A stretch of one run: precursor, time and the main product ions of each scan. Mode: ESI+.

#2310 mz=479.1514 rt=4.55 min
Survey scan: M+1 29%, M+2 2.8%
peak_list = {97.0112: 100, 479.1517: 7}

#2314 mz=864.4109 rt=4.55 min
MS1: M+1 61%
peak_list = {60.0815: 5, 102.1282: 100, 184.0737: 12}

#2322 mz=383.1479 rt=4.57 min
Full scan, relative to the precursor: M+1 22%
peak_list = {210.0903: 1, 343.1357: 28, 363.1418: 14, 383.1481: 100}

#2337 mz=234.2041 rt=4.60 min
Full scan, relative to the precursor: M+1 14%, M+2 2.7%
peak_list = {73.0292: 1, 234.2042: 100}

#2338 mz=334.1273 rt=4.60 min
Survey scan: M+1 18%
peak_list = {274.1090: 4, 294.1150: 100, 314.1212: 74, 334.1275: 36}

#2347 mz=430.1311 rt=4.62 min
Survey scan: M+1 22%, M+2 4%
peak_list = {97.0112: 100, 430.1314: 6}

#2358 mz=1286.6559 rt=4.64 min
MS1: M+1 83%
peak_list = {104.1075: 71, 184.0737: 100, 506.3622: 15, 524.3721: 70}

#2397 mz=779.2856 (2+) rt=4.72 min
peak_list = {107.0496: 5, 133.0650: 5, 135.0807: 100, 151.0751: 5, 184.0737: 14, 211.1117: 7, 234.2046: 5, 251.1433: 50, 255.1019: 29, 267.1385: 6, 271.0971: 13, 295.1331: 44, 509.1965: 5, 549.2292: 5}

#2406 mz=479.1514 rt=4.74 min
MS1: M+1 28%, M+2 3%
peak_list = {97.0112: 100, 479.1514: 7}

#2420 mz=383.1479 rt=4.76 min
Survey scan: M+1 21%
peak_list = {210.0911: 1, 343.1357: 31, 363.1421: 16, 383.1483: 100}

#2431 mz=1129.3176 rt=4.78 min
peak_list = {91.0579: 37, 149.0448: 30, 167.0558: 57, 221.0852: 30, 225.0430: 61, 226.0439: 10, 239.0953: 87, 240.0960: 23, 281.0513: 14, 285.0103: 40, 299.0619: 100, 300.0631: 35, 341.0193: 11, 344.9764: 12, 355.0701: 75, 356.0708: 32, 359.0289: 88, 360.0291: 37, 415.0380: 18, 418.9965: 11, 429.0883: 16, 430.0905: 15}

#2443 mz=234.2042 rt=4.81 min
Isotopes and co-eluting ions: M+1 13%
peak_list = {234.2042: 100}

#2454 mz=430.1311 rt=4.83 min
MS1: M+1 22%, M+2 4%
peak_list = {97.0112: 100, 430.1321: 6}

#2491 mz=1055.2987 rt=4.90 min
peak_list = {73.0475: 60, 91.0579: 40, 149.0453: 33, 167.0556: 54, 221.0849: 28, 225.0433: 48, 226.0434: 12, 239.0952: 84, 240.0963: 20, 281.0516: 15, 285.0091: 36, 299.0622: 100, 300.0627: 37, 344.9764: 21, 355.0702: 81, 356.0703: 42, 359.0287: 62, 360.0292: 31, 415.0357: 19, 416.0396: 13, 418.9955: 10, 429.0883: 10}

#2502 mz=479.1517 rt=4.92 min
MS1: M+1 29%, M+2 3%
peak_list = {97.0112: 100, 479.1517: 7}

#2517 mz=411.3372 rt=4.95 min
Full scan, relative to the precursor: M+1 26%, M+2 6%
peak_list = {60.9208: 1, 99.0444: 1, 319.2651: 1, 370.3534: 1, 411.3373: 100}

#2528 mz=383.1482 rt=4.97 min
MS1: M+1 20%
peak_list = {218.2683: 1, 343.1357: 29, 363.1418: 14, 383.1482: 100}

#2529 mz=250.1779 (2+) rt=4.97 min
peak_list = {95.0371: 9, 96.0450: 5, 109.0652: 6, 119.0607: 8, 155.0162: 16, 204.1937: 100, 232.0761: 7, 250.1766: 70}

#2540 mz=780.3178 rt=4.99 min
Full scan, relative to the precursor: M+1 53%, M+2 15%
peak_list = {135.0806: 100, 184.0735: 26, 211.1125: 13, 251.1432: 55, 255.1018: 83, 295.1329: 92, 509.1964: 30, 549.2267: 25, 585.2269: 9, 625.2578: 9, 719.2942: 10, 763.2872: 11}

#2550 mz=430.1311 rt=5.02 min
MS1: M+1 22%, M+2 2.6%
peak_list = {97.0112: 100, 430.1320: 6}

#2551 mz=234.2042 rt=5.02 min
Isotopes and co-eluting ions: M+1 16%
peak_list = {234.2042: 100}

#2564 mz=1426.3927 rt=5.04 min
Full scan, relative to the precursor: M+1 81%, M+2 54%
peak_list = {149.0454: 32, 167.0556: 56, 221.0850: 34, 225.0434: 76, 226.0447: 15, 239.0952: 90, 240.0964: 26, 281.0520: 11, 285.0095: 37, 299.0625: 100, 300.0629: 31, 301.6861: 13, 344.9771: 11, 355.0700: 56, 356.0721: 18, 357.0696: 17, 359.0292: 68, 360.0284: 25, 361.0275: 17, 415.0387: 14, 418.9952: 10, 429.0893: 18}

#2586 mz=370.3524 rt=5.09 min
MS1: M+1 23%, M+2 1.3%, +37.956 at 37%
peak_list = {63.0422: 1, 81.0525: 1, 99.0633: 2, 268.2642: 2, 296.3157: 2, 346.9747: 1, 352.3438: 1, 370.3524: 100}

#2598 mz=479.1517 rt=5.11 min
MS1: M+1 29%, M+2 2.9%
peak_list = {97.0112: 100, 479.1514: 7}

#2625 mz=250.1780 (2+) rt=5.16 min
peak_list = {95.0372: 8, 109.0653: 5, 119.0608: 6, 155.0164: 13, 204.1939: 100, 232.0761: 5, 250.1769: 65}

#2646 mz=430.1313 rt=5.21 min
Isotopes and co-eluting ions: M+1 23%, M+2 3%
peak_list = {97.0112: 100, 430.1317: 6}

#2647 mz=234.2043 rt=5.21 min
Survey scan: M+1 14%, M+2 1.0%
peak_list = {73.0290: 1, 234.2043: 100}

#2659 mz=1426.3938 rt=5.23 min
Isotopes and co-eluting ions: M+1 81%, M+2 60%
peak_list = {149.0450: 27, 167.0555: 61, 218.7980: 13, 221.0850: 31, 225.0433: 61, 226.0448: 12, 239.0956: 92, 240.0967: 19, 281.0521: 12, 285.0100: 29, 299.0619: 100, 300.0633: 31, 301.0601: 17, 344.9765: 16, 355.0706: 55, 356.0718: 22, 357.0702: 11, 359.0289: 71, 360.0283: 24, 361.0274: 14, 418.9989: 10, 429.0903: 16}

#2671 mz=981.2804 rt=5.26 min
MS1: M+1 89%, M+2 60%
peak_list = {73.0476: 46, 91.0580: 52, 149.0450: 27, 167.0557: 53, 221.0838: 14, 225.0430: 38, 226.0432: 10, 239.0949: 65, 240.0969: 19, 281.0513: 12, 285.0091: 23, 299.0620: 100, 300.0623: 38, 344.9761: 16, 355.0699: 37, 356.0718: 23, 359.0287: 71, 360.0292: 39, 415.0351: 15, 416.0363: 10, 429.0876: 16, 430.0880: 12}

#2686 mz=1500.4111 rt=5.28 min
peak_list = {149.0451: 29, 167.0556: 55, 221.0852: 28, 225.0435: 71, 226.0449: 11, 239.0955: 94, 240.0962: 20, 241.0934: 10, 281.0522: 13, 285.0100: 31, 286.0087: 11, 299.0621: 100, 300.0629: 19, 301.0615: 10, 344.9767: 14, 355.0696: 46, 356.0711: 16, 359.0291: 68, 360.0296: 16, 415.0398: 18, 429.0908: 15, 709.6534: 16}

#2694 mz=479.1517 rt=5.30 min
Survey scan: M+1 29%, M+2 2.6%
peak_list = {97.0112: 100, 479.1516: 8}

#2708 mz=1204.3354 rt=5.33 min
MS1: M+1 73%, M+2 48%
peak_list = {91.0580: 40, 149.0450: 27, 167.0557: 67, 215.1285: 15, 221.0842: 26, 225.0434: 62, 226.0450: 15, 239.0952: 91, 240.0969: 20, 241.0933: 14, 281.0531: 12, 285.0107: 34, 299.0619: 100, 300.0625: 34, 301.0603: 20, 355.0704: 56, 356.0708: 20, 357.0687: 16, 359.0297: 75, 360.0289: 27, 361.0275: 24, 429.0881: 18}

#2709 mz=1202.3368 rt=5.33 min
peak_list = {91.0579: 27, 149.0452: 25, 167.0556: 42, 221.0848: 26, 225.0432: 52, 227.0217: 6, 239.0951: 81, 281.0526: 12, 285.0099: 33, 299.0621: 100, 301.6835: 12, 341.0190: 8, 344.9781: 17, 355.0705: 60, 359.0287: 77, 373.0812: 5, 400.9858: 6, 415.0386: 18, 418.9946: 9, 429.0914: 20, 708.0651: 6, 1185.3391: 18}

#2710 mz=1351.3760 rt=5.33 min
peak_list = {149.0446: 31, 167.0557: 56, 221.0851: 31, 225.0431: 58, 226.0436: 12, 239.0953: 98, 240.0960: 17, 281.0514: 12, 285.0086: 36, 299.0623: 100, 300.0625: 28, 301.6920: 9, 344.9779: 13, 355.0710: 64, 356.0717: 19, 359.0285: 71, 360.0271: 27, 415.0393: 13, 418.9951: 13, 429.0903: 14, 430.0902: 10, 708.0944: 14}

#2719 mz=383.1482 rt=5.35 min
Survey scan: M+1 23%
peak_list = {81.0704: 1, 343.1356: 29, 363.1419: 14, 383.1481: 100}

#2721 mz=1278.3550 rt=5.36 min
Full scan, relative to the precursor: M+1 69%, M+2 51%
peak_list = {91.0580: 17, 149.0448: 29, 167.0556: 58, 221.0848: 29, 225.0432: 54, 239.0952: 84, 240.0975: 14, 281.0521: 15, 285.0108: 34, 299.0624: 100, 300.0608: 24, 301.0602: 15, 344.9745: 13, 355.0704: 56, 356.0709: 21, 357.0691: 15, 359.0298: 70, 360.0297: 17, 361.0274: 11, 415.0387: 13, 429.0863: 12, 701.8315: 13}

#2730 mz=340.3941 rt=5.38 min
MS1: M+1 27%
peak_list = {60.0815: 1, 73.0477: 1, 91.0581: 1, 340.3941: 100}

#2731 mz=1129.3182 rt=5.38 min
peak_list = {91.0579: 45, 149.0450: 34, 167.0556: 62, 221.0849: 31, 225.0431: 61, 239.0951: 100, 240.0956: 24, 281.0515: 17, 285.0103: 40, 286.0107: 11, 299.0620: 96, 300.0630: 34, 341.0192: 10, 344.9760: 17, 355.0701: 84, 356.0708: 36, 359.0286: 97, 360.0297: 38, 415.0363: 15, 418.9944: 10, 429.0886: 27, 430.0901: 13}

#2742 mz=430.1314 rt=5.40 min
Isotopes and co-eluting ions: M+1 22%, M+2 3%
peak_list = {97.0112: 100, 430.1315: 6}

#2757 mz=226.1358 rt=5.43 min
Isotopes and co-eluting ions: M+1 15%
peak_list = {94.0655: 1, 151.0884: 1, 163.1489: 1, 173.1334: 1, 180.1753: 1, 184.0891: 1, 208.1251: 1, 226.1358: 100}

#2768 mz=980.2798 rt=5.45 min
peak_list = {73.0476: 33, 91.0579: 41, 149.0448: 21, 167.0557: 43, 221.0850: 18, 225.0432: 40, 239.0951: 58, 281.0518: 13, 285.0099: 27, 299.0619: 100, 341.0178: 8, 344.9772: 20, 355.0700: 47, 359.0293: 77, 415.0378: 22, 418.9953: 8, 429.0902: 19}

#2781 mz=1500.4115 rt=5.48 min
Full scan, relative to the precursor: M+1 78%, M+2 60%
peak_list = {149.0450: 32, 167.0558: 59, 221.0845: 28, 225.0429: 73, 226.0434: 11, 239.0951: 100, 240.0966: 17, 281.0509: 15, 285.0099: 31, 286.0103: 12, 299.0623: 96, 300.0633: 29, 301.0608: 15, 344.9796: 15, 355.0705: 58, 356.0689: 14, 357.0658: 12, 359.0287: 68, 360.0289: 23, 361.0276: 16, 415.0362: 12, 429.0880: 14}

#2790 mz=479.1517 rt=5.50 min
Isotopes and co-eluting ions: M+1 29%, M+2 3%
peak_list = {97.0112: 100, 479.1520: 7}

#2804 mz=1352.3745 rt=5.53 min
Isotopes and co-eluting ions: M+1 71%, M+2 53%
peak_list = {149.0452: 30, 167.0557: 50, 215.2060: 39, 215.2326: 28, 221.0846: 30, 225.0434: 68, 226.0450: 12, 239.0953: 87, 240.0959: 21, 281.0532: 14, 285.0101: 36, 299.0622: 100, 300.0636: 21, 301.0602: 19, 344.9784: 15, 355.0706: 61, 356.0705: 22, 357.0684: 14, 359.0291: 70, 360.0297: 18, 361.0282: 18, 429.0918: 13}

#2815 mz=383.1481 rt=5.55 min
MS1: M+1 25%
peak_list = {210.0892: 1, 343.1357: 30, 363.1418: 14, 383.1481: 100}

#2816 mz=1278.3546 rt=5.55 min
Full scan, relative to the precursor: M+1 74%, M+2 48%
peak_list = {91.0579: 20, 149.0449: 29, 167.0559: 47, 215.2631: 20, 221.0852: 23, 225.0433: 53, 239.0952: 84, 240.0964: 17, 281.0522: 15, 285.0092: 26, 299.0621: 100, 300.0609: 28, 301.0591: 20, 344.9762: 11, 355.0708: 58, 356.0683: 22, 357.0671: 14, 359.0296: 59, 360.0305: 17, 361.0286: 14, 415.0368: 18, 429.0867: 9}

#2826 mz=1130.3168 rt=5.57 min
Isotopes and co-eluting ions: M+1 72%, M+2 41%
peak_list = {91.0579: 52, 149.0452: 31, 167.0558: 65, 221.0850: 31, 225.0430: 62, 226.0438: 14, 239.0953: 100, 240.0957: 24, 241.0922: 12, 285.0092: 39, 299.0622: 92, 300.0624: 26, 301.0595: 19, 355.0703: 70, 356.0703: 34, 357.0689: 25, 359.0291: 86, 360.0302: 28, 361.0265: 28, 415.0364: 14, 429.0886: 21, 431.0879: 15}

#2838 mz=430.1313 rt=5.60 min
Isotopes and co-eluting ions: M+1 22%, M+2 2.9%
peak_list = {97.0112: 100, 430.1316: 6}

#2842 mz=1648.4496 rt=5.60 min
peak_list = {149.0453: 32, 167.0556: 54, 221.0849: 35, 225.0433: 79, 226.0429: 15, 227.0225: 13, 239.0952: 97, 240.0954: 16, 281.0523: 11, 285.0099: 33, 299.0622: 100, 300.0626: 29, 341.0181: 10, 344.9764: 16, 355.0710: 51, 356.0696: 16, 359.0297: 64, 360.0287: 18, 361.0276: 12, 418.9956: 10, 429.0890: 16, 712.0359: 21}

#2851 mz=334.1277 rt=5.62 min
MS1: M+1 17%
peak_list = {95.0861: 4, 294.1151: 100, 314.1213: 74, 317.2843: 5, 334.1277: 35}

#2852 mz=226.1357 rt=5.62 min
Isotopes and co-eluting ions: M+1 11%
peak_list = {151.0880: 1, 180.1751: 1, 184.0885: 1, 208.1250: 1, 226.1357: 100}

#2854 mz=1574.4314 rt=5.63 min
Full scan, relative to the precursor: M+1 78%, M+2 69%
peak_list = {149.0448: 31, 167.0556: 44, 221.0854: 32, 225.0431: 64, 226.0437: 12, 239.0953: 85, 240.0964: 19, 281.0505: 16, 285.0107: 25, 286.0096: 10, 299.0624: 100, 300.0633: 21, 301.0591: 14, 344.9762: 13, 355.0712: 57, 356.0706: 15, 359.0299: 55, 360.0293: 21, 415.0382: 12, 418.9953: 10, 429.0912: 10, 710.6149: 16}

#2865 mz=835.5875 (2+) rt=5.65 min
peak_list = {117.0915: 15, 124.0808: 8, 131.0705: 9, 133.0862: 100, 146.0940: 6, 155.0990: 8, 175.0968: 6, 177.1124: 37, 184.0736: 64, 185.0774: 7, 199.1256: 9, 217.4263: 5, 217.4514: 18, 221.1384: 14, 299.0624: 5, 355.0721: 7, 356.0705: 7, 357.0706: 5}

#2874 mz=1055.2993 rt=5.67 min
peak_list = {73.0475: 45, 91.0580: 46, 149.0452: 24, 167.0557: 55, 221.0850: 25, 225.0431: 49, 226.0436: 10, 239.0953: 79, 240.0959: 22, 281.0520: 12, 285.0101: 33, 299.0621: 100, 300.0628: 38, 344.9765: 17, 355.0703: 72, 356.0709: 41, 359.0290: 61, 360.0296: 31, 415.0379: 16, 416.0382: 9, 418.9995: 10, 429.0928: 12}

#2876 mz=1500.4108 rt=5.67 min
peak_list = {149.0450: 30, 167.0557: 55, 221.0848: 26, 225.0432: 69, 226.0429: 16, 227.0209: 9, 239.0952: 100, 240.0962: 20, 281.0528: 10, 285.0099: 33, 299.0620: 92, 300.0615: 30, 301.0595: 12, 301.6323: 10, 344.9764: 13, 355.0696: 54, 356.0724: 21, 357.0699: 11, 359.0295: 60, 360.0314: 21, 415.0366: 12, 429.0866: 10}

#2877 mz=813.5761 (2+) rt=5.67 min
peak_list = {113.0597: 5, 117.0915: 17, 131.0706: 10, 133.0861: 100, 146.0939: 5, 155.0996: 9, 175.0969: 7, 177.1127: 42, 184.0736: 85, 185.0774: 9, 199.1252: 7, 221.1391: 11, 662.5557: 9, 712.3510: 10}

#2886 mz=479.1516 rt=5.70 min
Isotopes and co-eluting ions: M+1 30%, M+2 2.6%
peak_list = {97.0112: 100, 479.1517: 7}

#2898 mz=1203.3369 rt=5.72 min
peak_list = {91.0579: 27, 149.0452: 24, 167.0558: 53, 215.0248: 39, 221.0850: 23, 225.0431: 53, 226.0440: 12, 239.0953: 82, 240.0961: 20, 281.0524: 11, 285.0096: 27, 286.0109: 11, 299.0621: 100, 300.0623: 31, 344.9767: 14, 355.0706: 51, 356.0716: 26, 359.0290: 75, 360.0300: 31, 415.0372: 12, 418.9970: 9, 429.0922: 16}

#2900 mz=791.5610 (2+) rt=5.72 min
peak_list = {113.0605: 5, 117.0916: 20, 124.0805: 8, 131.0705: 10, 133.0862: 100, 134.0892: 6, 146.0937: 4, 155.0991: 12, 175.0967: 5, 177.1122: 47, 184.0735: 39, 185.0776: 4, 199.1256: 7, 221.1385: 11, 702.5689: 5, 791.5619: 9}

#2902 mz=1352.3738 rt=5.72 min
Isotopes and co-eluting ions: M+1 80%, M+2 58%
peak_list = {149.0449: 24, 167.0554: 58, 221.0849: 28, 225.0428: 63, 226.0432: 11, 239.0952: 100, 240.0949: 26, 281.0515: 14, 285.0093: 33, 299.0623: 100, 299.1267: 9, 300.0616: 26, 301.0603: 13, 344.9772: 14, 355.0693: 52, 356.0681: 21, 357.0689: 9, 359.0288: 67, 360.0295: 25, 361.0264: 12, 429.0907: 14, 707.9219: 15}

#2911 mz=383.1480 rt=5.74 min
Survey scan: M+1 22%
peak_list = {81.0705: 1, 210.0904: 1, 343.1356: 30, 363.1418: 15, 383.1481: 100}

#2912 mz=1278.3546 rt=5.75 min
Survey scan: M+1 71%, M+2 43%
peak_list = {91.0580: 14, 149.0452: 26, 167.0555: 59, 221.0848: 25, 222.0862: 9, 225.0428: 51, 239.0952: 74, 240.0966: 17, 281.0529: 10, 285.0099: 33, 299.0623: 100, 300.0629: 24, 301.0605: 17, 344.9785: 9, 355.0703: 58, 356.0706: 21, 357.0692: 12, 359.0284: 59, 360.0269: 23, 361.0269: 14, 415.0362: 9, 429.0904: 13}

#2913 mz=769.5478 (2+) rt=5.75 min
peak_list = {117.0911: 15, 124.0809: 8, 131.0705: 7, 133.0861: 100, 155.0993: 6, 175.0954: 4, 177.1124: 39, 184.0740: 19, 199.1260: 5, 218.2662: 14, 221.1374: 11}

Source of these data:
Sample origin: Danio rerio
Instrument: Thermo Q Exactive HF-X Orbitrap
Time: 4 weeks
Material: muscle
Genotype: wild type
Method: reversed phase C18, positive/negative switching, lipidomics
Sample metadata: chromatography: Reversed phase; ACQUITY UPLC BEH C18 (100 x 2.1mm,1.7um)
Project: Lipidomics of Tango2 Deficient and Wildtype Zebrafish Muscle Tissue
